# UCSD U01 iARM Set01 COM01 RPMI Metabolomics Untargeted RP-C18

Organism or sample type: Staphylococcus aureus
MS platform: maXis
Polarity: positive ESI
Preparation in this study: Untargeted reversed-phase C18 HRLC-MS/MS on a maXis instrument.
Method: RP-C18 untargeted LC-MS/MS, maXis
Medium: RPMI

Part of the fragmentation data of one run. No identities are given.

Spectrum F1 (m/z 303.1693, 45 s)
<mass>84.086 86.102 110.076 129.107 133.065 143.122 144.123 156.106 173.133 201.127</mass>
<I>90 983 110 152 313 999 84 85 141 351</I>

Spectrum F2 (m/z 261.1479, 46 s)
<mass>84.050 84.087 86.102 102.061 110.077 129.107 130.055 130.092 132.107 148.066</mass>
<I>274 95 999 95 80 66 238 55 136 155</I>

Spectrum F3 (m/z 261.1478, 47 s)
<mass>70.072 84.050 84.087 86.102 102.060 110.077 129.107 130.055 132.106 148.065</mass>
<I>57 216 82 999 84 91 53 203 58 160</I>

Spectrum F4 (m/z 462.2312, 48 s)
<mass>86.103 127.092 129.107 148.065 159.117 217.085 241.087 244.168 258.112 261.148</mass>
<I>511 308 316 380 907 298 345 716 412 999</I>

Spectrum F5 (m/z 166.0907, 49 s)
<mass>77.045 79.060 91.060 93.075 95.055 103.060 104.063 105.050 120.086 121.089</mass>
<I>43 50 84 63 48 763 44 104 999 64</I>

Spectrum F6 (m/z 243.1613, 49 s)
<mass>70.072 83.067 84.050 84.087 86.103 129.107 130.091 147.118 180.118 181.101</mass>
<I>506 215 473 502 999 233 362 352 242 388</I>

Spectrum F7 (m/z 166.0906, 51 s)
<mass>77.045 79.060 91.060 93.076 95.055 103.059 104.063 105.050 120.086 121.089</mass>
<I>41 53 78 72 54 736 44 121 999 67</I>

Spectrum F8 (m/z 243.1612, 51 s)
<mass>70.072 83.066 84.050 84.087 86.102 130.091 147.117 180.118 181.102 208.111</mass>
<I>811 357 684 735 999 589 392 489 727 278</I>

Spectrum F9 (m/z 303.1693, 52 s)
<mass>84.087 86.102 87.061 129.107 133.065 141.107 143.122 156.106 173.132 201.127</mass>
<I>68 934 129 68 397 63 999 125 95 328</I>

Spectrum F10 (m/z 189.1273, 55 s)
<mass>70.071 84.087 86.102 91.060 115.059 116.068 118.071 143.077 144.083 146.065</mass>
<I>127 275 999 147 249 120 677 641 226 295</I>

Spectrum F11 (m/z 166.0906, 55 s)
<mass>77.045 79.060 91.060 93.075 95.055 103.060 104.063 105.050 120.086 121.089</mass>
<I>39 45 78 66 51 750 49 105 999 61</I>

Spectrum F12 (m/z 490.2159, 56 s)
<mass>86.102 133.066 171.081 182.049 189.092 203.106 217.086 229.158 244.097 245.081</mass>
<I>143 149 252 307 211 999 680 516 150 210</I>

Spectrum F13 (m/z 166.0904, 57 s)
<mass>77.045 79.060 91.060 93.075 95.054 103.059 104.063 105.050 120.086 121.089</mass>
<I>42 46 72 64 48 749 48 112 999 67</I>

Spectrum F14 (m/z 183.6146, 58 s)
<mass>70.072 81.051 82.059 83.066 86.102 93.050 110.076 111.079 116.075 156.081</mass>
<I>41 22 20 173 72 172 999 44 23 23</I>

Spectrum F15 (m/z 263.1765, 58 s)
<mass>70.072 84.050 84.087 86.102 110.077 129.107 130.090 147.117 157.138 244.169</mass>
<I>465 176 210 999 287 227 287 469 368 510</I>

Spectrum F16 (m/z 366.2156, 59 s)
<mass>110.076 138.071 156.081 166.065 178.138 223.158 234.127 235.123 251.153 253.133</mass>
<I>999 83 117 667 226 229 320 266 333 119</I>

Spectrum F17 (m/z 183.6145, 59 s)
<mass>70.072 81.051 82.059 83.066 86.102 91.060 93.050 110.076 111.079 116.075</mass>
<I>46 27 21 172 73 30 173 999 36 28</I>

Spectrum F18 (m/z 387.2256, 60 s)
<mass>70.072 84.050 86.102 102.060 128.112 129.107 173.133 187.112 188.115 215.143</mass>
<I>166 70 76 67 76 91 504 999 85 80</I>

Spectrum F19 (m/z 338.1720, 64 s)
<mass>84.050 102.060 110.077 112.092 130.054 148.065 199.111 241.132 258.159 286.154</mass>
<I>742 421 259 399 588 275 293 679 845 999</I>

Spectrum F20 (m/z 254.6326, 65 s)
<mass>70.072 84.050 98.066 110.076 125.076 167.122 194.132 195.116 196.120 227.116</mass>
<I>62 130 95 699 175 249 74 999 86 72</I>

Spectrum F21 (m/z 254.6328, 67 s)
<mass>84.050 86.102 110.076 111.080 125.076 143.123 167.121 195.117 196.120 227.117</mass>
<I>250 95 999 103 145 68 199 719 82 109</I>

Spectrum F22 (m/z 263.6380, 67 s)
<mass>83.066 84.050 86.102 93.050 110.076 111.079 143.122 166.065 209.107 227.117</mass>
<I>40 253 109 40 999 56 75 46 52 166</I>

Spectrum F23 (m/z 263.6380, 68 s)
<mass>83.066 84.050 86.102 93.050 110.076 111.079 143.123 166.066 209.107 227.117</mass>
<I>44 255 106 44 999 62 68 44 50 168</I>

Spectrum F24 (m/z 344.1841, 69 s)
<mass>70.072 72.088 86.102 102.060 118.091 183.117 199.112 201.127 227.107 229.122</mass>
<I>646 207 191 228 209 724 999 389 389 664</I>

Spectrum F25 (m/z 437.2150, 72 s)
<mass>86.102 102.060 110.076 136.080 156.081 157.085 203.107 391.210 419.208 437.216</mass>
<I>145 40 546 58 999 71 45 32 31 297</I>

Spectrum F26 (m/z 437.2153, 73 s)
<mass>84.050 86.102 110.076 111.079 136.081 156.081 157.083 203.107 391.209 437.216</mass>
<I>45 147 619 61 44 999 63 72 45 275</I>

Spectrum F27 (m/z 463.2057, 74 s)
<mass>84.050 86.102 102.060 130.056 182.049 199.075 217.085 219.138 244.169 245.081</mass>
<I>175 419 307 181 140 163 999 236 159 928</I>

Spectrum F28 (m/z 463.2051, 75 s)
<mass>84.051 86.102 102.060 130.055 182.049 199.075 217.086 219.137 245.081 246.083</mass>
<I>112 307 413 250 122 184 999 229 895 111</I>

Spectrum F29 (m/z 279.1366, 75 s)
<mass>70.072 84.088 91.060 110.077 116.075 118.068 119.053 120.087 136.080 137.085</mass>
<I>107 36 201 88 227 36 158 68 999 68</I>

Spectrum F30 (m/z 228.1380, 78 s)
<mass>70.072 84.051 85.046 86.102 96.086 113.040 113.113 141.107 169.100 211.111</mass>
<I>98 138 278 104 92 80 470 999 98 130</I>

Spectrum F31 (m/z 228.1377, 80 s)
<mass>70.073 84.050 85.046 86.102 96.087 113.040 113.113 141.107 169.103 211.113</mass>
<I>61 145 195 141 92 103 566 999 118 152</I>

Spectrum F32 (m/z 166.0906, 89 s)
<mass>79.061 91.060 93.076 95.055 102.975 103.060 104.061 105.051 120.086 121.089</mass>
<I>42 50 41 44 35 635 55 145 999 66</I>

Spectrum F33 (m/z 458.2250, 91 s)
<mass>70.072 84.050 86.102 183.118 201.128 213.090 215.143 230.116 231.119 440.129</mass>
<I>311 167 153 175 410 194 397 999 193 167</I>

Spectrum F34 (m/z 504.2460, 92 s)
<mass>70.072 102.060 133.066 147.081 157.137 197.132 201.126 215.144 233.133 244.132</mass>
<I>214 154 167 378 169 164 149 177 242 999</I>

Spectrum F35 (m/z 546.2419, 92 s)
<mass>155.085 199.074 203.106 204.109 215.141 217.086 229.124 230.117 245.081 332.147</mass>
<I>242 187 999 178 488 201 187 242 496 223</I>

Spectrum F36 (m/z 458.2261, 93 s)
<mass>70.071 86.102 183.119 201.124 213.090 215.143 216.146 230.117 311.084 440.129</mass>
<I>105 164 169 423 300 444 128 999 98 204</I>

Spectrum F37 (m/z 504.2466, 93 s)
<mass>84.051 130.053 147.081 187.112 197.132 215.142 227.105 233.133 244.132 245.135</mass>
<I>131 174 320 118 222 143 116 216 999 141</I>

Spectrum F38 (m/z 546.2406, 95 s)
<mass>102.060 155.087 203.106 215.142 229.122 230.118 231.101 245.079 284.128 332.147</mass>
<I>235 223 999 411 202 360 261 349 215 299</I>

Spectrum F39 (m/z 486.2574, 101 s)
<mass>84.087 86.102 129.107 130.090 147.118 181.062 244.170 245.117 260.202 486.257</mass>
<I>193 415 291 414 731 105 96 143 454 999</I>

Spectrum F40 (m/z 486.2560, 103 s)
<mass>84.087 86.103 129.107 130.092 147.118 227.069 245.116 260.201 467.177 486.256</mass>
<I>212 389 489 573 843 256 196 418 117 999</I>

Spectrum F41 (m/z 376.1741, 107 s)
<mass>84.050 86.102 102.060 132.106 166.091 181.065 199.075 201.126 217.086 247.133</mass>
<I>477 508 566 499 212 999 678 501 509 247</I>

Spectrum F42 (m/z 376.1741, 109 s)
<mass>84.051 86.103 102.061 132.107 181.064 199.075 201.127 217.085 227.070 247.134</mass>
<I>434 545 469 545 999 695 537 490 240 370</I>

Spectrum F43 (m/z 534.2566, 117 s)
<mass>120.071 144.086 146.065 147.070 159.094 183.115 188.075 189.078 201.126 205.101</mass>
<I>53 28 145 29 42 39 999 169 31 230</I>

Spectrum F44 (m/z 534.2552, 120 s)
<mass>144.085 146.064 159.096 183.115 188.075 189.077 201.127 205.102 206.101 312.157</mass>
<I>31 171 37 31 999 126 22 227 26 24</I>

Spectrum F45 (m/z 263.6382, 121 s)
<mass>84.050 86.103 96.049 110.076 130.092 142.053 143.123 146.064 147.118 227.117</mass>
<I>242 233 109 999 91 99 122 141 117 177</I>

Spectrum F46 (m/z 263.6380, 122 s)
<mass>70.071 84.050 84.086 86.101 96.050 110.076 130.053 142.053 188.074 227.118</mass>
<I>120 191 63 200 109 999 66 109 96 137</I>

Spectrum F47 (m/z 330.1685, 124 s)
<mass>72.088 74.067 84.050 86.102 102.060 116.077 120.071 138.097 183.116 185.169</mass>
<I>310 160 208 388 169 197 344 145 999 113</I>

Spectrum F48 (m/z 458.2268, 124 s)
<mass>86.102 185.096 201.128 211.112 213.090 215.142 229.121 230.117 231.120 440.129</mass>
<I>156 118 411 111 137 232 103 999 156 146</I>

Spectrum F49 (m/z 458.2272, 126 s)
<mass>70.072 86.103 183.117 201.125 211.110 213.090 215.143 230.118 231.117 440.131</mass>
<I>134 112 138 397 171 313 353 999 129 135</I>

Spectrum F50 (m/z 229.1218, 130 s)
<mass>72.087 84.050 86.103 96.086 113.039 113.112 116.075 118.092 141.108 183.116</mass>
<I>267 999 155 71 71 161 145 71 254 159</I>

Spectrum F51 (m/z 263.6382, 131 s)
<mass>70.071 84.050 86.102 96.049 110.076 111.078 130.055 142.054 166.065 227.117</mass>
<I>65 193 178 107 999 66 63 141 62 149</I>

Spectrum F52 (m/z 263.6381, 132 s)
<mass>70.072 84.049 86.102 96.049 110.076 111.079 130.053 142.055 223.158 227.117</mass>
<I>59 180 165 102 999 65 54 94 63 121</I>

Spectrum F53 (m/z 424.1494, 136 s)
<mass>84.050 120.085 130.056 147.081 157.136 165.107 198.090 241.086 244.133 345.159</mass>
<I>262 941 635 856 179 221 206 229 999 212</I>

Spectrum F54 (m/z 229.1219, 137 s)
<mass>70.072 72.088 84.050 85.048 86.102 116.076 118.091 138.096 141.107 183.118</mass>
<I>91 323 999 55 74 111 90 129 96 177</I>

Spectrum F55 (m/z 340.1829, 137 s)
<mass>70.072 110.076 130.054 147.082 155.096 249.103 266.127 288.112 305.137 323.149</mass>
<I>204 999 128 149 386 175 308 250 237 250</I>

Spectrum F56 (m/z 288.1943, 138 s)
<mass>70.073 84.087 86.102 110.076 118.091 129.107 143.123 155.085 175.113 229.156</mass>
<I>331 326 999 132 238 383 219 128 121 112</I>

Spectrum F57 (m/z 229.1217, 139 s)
<mass>70.072 72.087 84.050 85.052 86.102 116.076 118.092 138.095 141.107 183.118</mass>
<I>51 358 999 56 70 114 153 95 118 296</I>

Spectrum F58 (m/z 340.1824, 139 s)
<mass>70.072 110.076 130.055 147.081 155.097 249.101 266.127 288.113 305.138 323.149</mass>
<I>250 999 179 180 615 292 499 263 282 472</I>

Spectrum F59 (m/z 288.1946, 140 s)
<mass>70.071 72.086 84.087 86.103 118.091 127.092 129.107 143.122 175.112 262.143</mass>
<I>324 265 325 999 193 198 481 273 186 145</I>

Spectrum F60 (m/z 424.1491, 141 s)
<mass>84.050 86.102 120.086 130.055 147.080 157.139 165.106 227.107 244.132 345.160</mass>
<I>227 192 551 520 641 163 150 179 999 143</I>

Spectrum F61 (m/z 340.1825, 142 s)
<mass>70.072 110.076 130.055 147.081 155.097 249.101 266.128 288.112 305.138 323.150</mass>
<I>239 999 136 166 503 199 454 261 233 330</I>

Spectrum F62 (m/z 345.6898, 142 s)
<mass>84.087 86.102 128.111 129.107 130.091 147.117 173.133 183.116 201.127 262.144</mass>
<I>494 901 168 838 550 639 999 185 187 820</I>

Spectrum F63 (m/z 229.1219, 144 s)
<mass>72.088 84.050 86.102 113.112 116.077 118.091 138.096 141.107 155.123 183.117</mass>
<I>356 999 54 52 71 134 200 68 58 286</I>

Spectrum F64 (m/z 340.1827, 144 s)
<mass>70.072 110.076 147.081 155.097 244.133 249.102 266.128 288.111 305.140 323.149</mass>
<I>214 999 184 496 144 190 392 275 222 365</I>

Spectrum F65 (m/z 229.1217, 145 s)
<mass>70.072 72.088 84.051 86.103 116.076 118.091 138.095 141.106 155.123 183.117</mass>
<I>33 369 999 44 56 106 158 29 57 195</I>

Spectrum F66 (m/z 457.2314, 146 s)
<mass>110.077 118.091 183.117 215.142 229.122 244.131 262.143 266.128 323.149 436.232</mass>
<I>343 281 999 327 663 376 279 290 373 480</I>

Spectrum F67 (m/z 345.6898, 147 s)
<mass>84.087 86.102 101.076 128.112 129.107 130.091 147.117 173.133 185.059 262.143</mass>
<I>330 730 122 163 570 473 482 999 150 615</I>

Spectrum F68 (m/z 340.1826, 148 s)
<mass>70.072 110.076 130.055 147.081 155.097 249.102 266.128 288.113 305.139 323.149</mass>
<I>209 999 163 181 540 273 484 281 309 373</I>

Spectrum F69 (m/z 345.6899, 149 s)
<mass>84.087 86.102 122.076 128.112 129.107 130.091 147.118 173.133 185.060 262.143</mass>
<I>343 737 164 183 619 523 495 999 182 602</I>

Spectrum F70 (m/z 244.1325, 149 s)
<mass>70.072 84.050 84.087 86.102 110.076 120.085 129.107 130.054 130.091 147.082</mass>
<I>999 441 471 275 216 403 216 763 172 312</I>

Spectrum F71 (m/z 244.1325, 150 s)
<mass>70.072 84.050 84.087 86.102 110.077 120.085 129.107 130.055 147.081 197.131</mass>
<I>999 497 281 413 217 271 208 719 466 233</I>

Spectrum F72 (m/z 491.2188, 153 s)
<mass>70.072 154.055 171.081 182.049 183.153 199.076 229.159 230.162 246.047 263.073</mass>
<I>101 78 221 684 93 84 999 169 100 133</I>

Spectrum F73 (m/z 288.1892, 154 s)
<mass>84.087 86.102 110.076 129.108 130.091 139.091 147.118 173.133 199.111 262.142</mass>
<I>431 999 143 402 201 312 154 465 181 188</I>

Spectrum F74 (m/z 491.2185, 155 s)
<mass>70.072 171.081 182.049 183.052 183.154 229.159 230.161 244.131 246.046 263.073</mass>
<I>107 252 644 72 76 999 164 67 98 136</I>

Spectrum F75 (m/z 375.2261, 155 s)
<mass>70.072 86.102 102.060 116.076 129.107 136.081 157.102 171.117 217.087 233.132</mass>
<I>307 699 410 354 894 999 292 391 378 507</I>

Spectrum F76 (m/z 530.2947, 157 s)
<mass>86.103 129.107 147.081 171.117 183.154 211.149 217.123 244.097 244.133 261.124</mass>
<I>268 253 420 240 251 219 218 379 999 381</I>

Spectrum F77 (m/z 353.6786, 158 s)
<mass>84.087 86.102 104.059 127.092 129.107 130.091 147.118 175.094 201.127 260.201</mass>
<I>310 295 393 999 360 498 672 317 274 274</I>

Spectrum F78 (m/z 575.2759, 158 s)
<mass>120.086 133.065 217.131 244.097 245.132 314.174 331.164 373.138 428.216 575.284</mass>
<I>337 464 676 978 431 875 607 540 999 365</I>

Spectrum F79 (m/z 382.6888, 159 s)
<mass>70.072 110.076 129.107 155.097 164.112 167.086 207.153 217.136 244.170 266.128</mass>
<I>340 649 225 294 423 275 999 214 516 381</I>

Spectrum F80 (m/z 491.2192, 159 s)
<mass>70.072 101.029 171.081 182.049 183.052 183.154 229.159 230.162 246.047 263.073</mass>
<I>95 61 239 708 77 85 999 146 93 122</I>

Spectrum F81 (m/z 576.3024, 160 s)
<mass>110.077 155.098 217.123 235.123 266.129 314.174 315.171 363.181 428.216 500.239</mass>
<I>165 161 667 256 334 999 191 364 194 147</I>

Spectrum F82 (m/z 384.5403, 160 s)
<mass>70.072 101.077 110.077 155.097 207.153 235.123 249.102 259.139 266.129 363.181</mass>
<I>331 196 999 501 244 257 199 337 674 322</I>

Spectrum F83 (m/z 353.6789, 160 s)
<mass>70.072 84.051 84.087 86.102 110.077 120.086 127.091 129.108 130.092 147.118</mass>
<I>417 371 632 682 959 412 719 999 543 682</I>

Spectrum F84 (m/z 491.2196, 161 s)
<mass>70.072 154.055 171.081 182.049 183.053 183.154 229.159 230.162 246.047 263.074</mass>
<I>99 68 255 695 74 82 999 153 90 135</I>

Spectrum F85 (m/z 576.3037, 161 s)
<mass>110.077 155.098 217.123 235.123 266.129 314.175 315.169 363.181 419.723 500.239</mass>
<I>187 170 700 277 369 999 186 380 132 147</I>

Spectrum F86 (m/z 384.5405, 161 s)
<mass>70.072 84.051 101.077 110.077 155.098 235.123 249.102 259.140 266.128 363.181</mass>
<I>366 206 200 999 504 240 207 290 622 288</I>

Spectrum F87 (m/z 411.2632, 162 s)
<mass>70.072 72.088 116.076 129.107 171.154 199.149 213.128 214.130</mass>
<I>109 49 162 38 112 25 999 109</I>

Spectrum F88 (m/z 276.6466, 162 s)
<mass>70.072 84.050 84.087 86.102 110.077 120.086 129.107 167.086 227.118 244.169</mass>
<I>137 108 96 174 999 658 194 98 114 91</I>

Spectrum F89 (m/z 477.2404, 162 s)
<mass>70.072 124.045 150.060 151.067 157.102 168.070 214.057 229.159 230.162 249.094</mass>
<I>95 65 349 400 342 220 291 999 144 212</I>

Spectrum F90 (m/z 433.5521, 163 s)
<mass>70.072 101.077 110.077 217.122 221.107 285.105 310.146 388.172 388.674 413.163</mass>
<I>636 468 999 813 737 805 820 941 439 639</I>

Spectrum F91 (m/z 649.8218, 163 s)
<mass>217.122 285.106 314.175 315.178 363.181 388.174 388.673 413.164 493.240 649.823</mass>
<I>476 143 999 165 95 216 98 138 106 102</I>

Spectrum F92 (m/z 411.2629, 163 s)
<mass>70.072 72.087 86.102 110.077 116.076 129.107 171.154 199.149 213.128 214.131</mass>
<I>106 52 20 21 166 31 105 21 999 104</I>

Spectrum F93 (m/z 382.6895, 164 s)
<mass>70.072 110.077 129.107 147.118 167.086 178.054 195.081 196.065 217.138 244.170</mass>
<I>316 287 196 387 473 215 395 379 375 999</I>

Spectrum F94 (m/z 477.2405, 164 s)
<mass>70.072 150.060 151.067 157.102 168.070 185.097 214.058 229.159 230.162 249.095</mass>
<I>98 346 406 404 219 69 287 999 144 214</I>

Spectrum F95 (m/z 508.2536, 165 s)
<mass>86.102 110.077 111.080 209.108 227.118 228.121 391.212 392.215 419.207 508.255</mass>
<I>87 999 67 96 637 77 362 94 240 694</I>

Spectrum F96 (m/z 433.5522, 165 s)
<mass>70.072 86.103 110.077 169.138 217.123 233.136 285.105 310.148 388.173 413.164</mass>
<I>819 623 999 769 799 864 702 795 834 617</I>

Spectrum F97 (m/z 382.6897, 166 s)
<mass>70.072 129.108 130.091 147.118 167.087 178.055 195.081 196.065 217.138 244.170</mass>
<I>321 204 202 397 513 240 415 377 385 999</I>

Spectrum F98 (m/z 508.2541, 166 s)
<mass>86.103 110.077 111.079 209.108 227.118 228.121 391.212 392.215 419.207 508.255</mass>
<I>93 999 65 99 599 76 356 90 216 599</I>

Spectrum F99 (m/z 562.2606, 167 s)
<mass>181.102 191.086 203.107 209.097 217.123 231.102 233.136 245.099 292.132 356.131</mass>
<I>200 291 346 172 999 498 283 166 160 796</I>

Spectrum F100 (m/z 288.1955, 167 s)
<mass>69.077 70.072 72.088 86.103 87.106 118.092 129.108 143.123 171.118 175.113</mass>
<I>43 38 76 999 41 230 333 83 54 206</I>

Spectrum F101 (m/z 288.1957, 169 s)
<mass>69.076 72.088 86.103 87.106 118.092 129.108 143.124 157.102 171.118 175.113</mass>
<I>48 89 999 53 229 277 64 36 46 163</I>

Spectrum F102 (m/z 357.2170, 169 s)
<mass>70.072 84.051 84.087 86.103 115.092 129.108 130.055 148.066 198.129 226.123</mass>
<I>203 381 330 302 431 999 266 335 303 697</I>

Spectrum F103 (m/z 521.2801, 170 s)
<mass>70.072 72.088 110.077 129.108 201.128 217.123 229.123 244.134 245.117 314.176</mass>
<I>240 178 323 695 479 643 335 190 999 463</I>

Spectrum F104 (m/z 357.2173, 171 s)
<mass>70.072 84.051 84.087 86.103 115.092 129.108 130.056 148.066 198.129 226.123</mass>
<I>223 427 378 367 428 999 245 312 288 652</I>

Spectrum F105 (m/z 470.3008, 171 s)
<mass>70.072 86.103 147.082 155.087 169.139 183.154 211.149 260.165 357.217 470.301</mass>
<I>232 183 578 306 427 999 659 292 473 222</I>

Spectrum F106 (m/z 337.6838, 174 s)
<mass>70.072 72.088 130.055 136.081 143.123 147.082 227.108 233.134 244.134 261.128</mass>
<I>543 305 570 526 902 844 249 596 999 140</I>

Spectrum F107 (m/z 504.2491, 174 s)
<mass>70.072 86.103 110.077 129.108 147.082 197.134 215.144 233.099 244.134 244.170</mass>
<I>371 439 657 372 432 380 335 507 999 335</I>

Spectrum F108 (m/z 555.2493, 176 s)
<mass>70.072 120.087 136.081 147.082 211.149 244.134 245.118 246.121 283.149 284.152</mass>
<I>71 167 243 27 44 155 999 127 142 28</I>

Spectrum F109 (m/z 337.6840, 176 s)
<mass>70.073 72.088 110.077 130.056 136.081 143.123 147.082 227.109 233.133 244.134</mass>
<I>727 485 432 679 634 999 783 329 564 925</I>

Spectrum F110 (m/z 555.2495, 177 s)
<mass>70.072 120.087 136.081 147.082 211.149 244.134 245.118 246.122 283.149 284.153</mass>
<I>76 166 251 29 42 154 999 133 135 27</I>

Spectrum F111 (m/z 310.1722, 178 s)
<mass>70.072 84.088 104.059 120.086 129.108 130.092 136.082 147.119 217.139 244.171</mass>
<I>582 400 271 489 490 394 162 550 399 999</I>

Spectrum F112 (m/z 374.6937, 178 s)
<mass>70.072 120.087 129.108 130.092 147.119 167.087 185.097 217.139 233.101 244.171</mass>
<I>185 153 185 172 393 917 393 328 173 999</I>

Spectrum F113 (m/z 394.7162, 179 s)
<mass>70.072 84.051 86.103 102.061 110.077 132.108 241.134 258.161 286.156 371.245</mass>
<I>672 503 737 536 560 449 999 535 895 746</I>

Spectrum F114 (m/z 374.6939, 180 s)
<mass>70.072 120.087 129.108 130.092 147.119 167.087 185.098 217.139 233.101 244.171</mass>
<I>227 150 174 186 409 921 434 331 187 999</I>

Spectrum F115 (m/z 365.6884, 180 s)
<mass>70.072 84.087 110.077 120.086 129.108 130.091 147.118 167.087 217.139 244.170</mass>
<I>385 179 319 287 398 219 490 999 403 806</I>

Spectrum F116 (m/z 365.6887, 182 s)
<mass>70.072 84.051 86.103 110.078 120.087 129.108 147.118 167.088 217.139 244.171</mass>
<I>395 265 249 321 327 480 410 999 415 934</I>

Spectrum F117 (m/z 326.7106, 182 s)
<mass>70.072 72.088 86.103 130.056 147.082 169.139 185.171 213.165 227.108 244.135</mass>
<I>750 383 429 572 888 755 643 364 316 999</I>

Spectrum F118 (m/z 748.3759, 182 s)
<mass>217.139 244.171 245.134 245.174 261.096 358.149 488.292 489.295 746.361 748.376</mass>
<I>254 999 142 140 223 119 374 121 203 869</I>
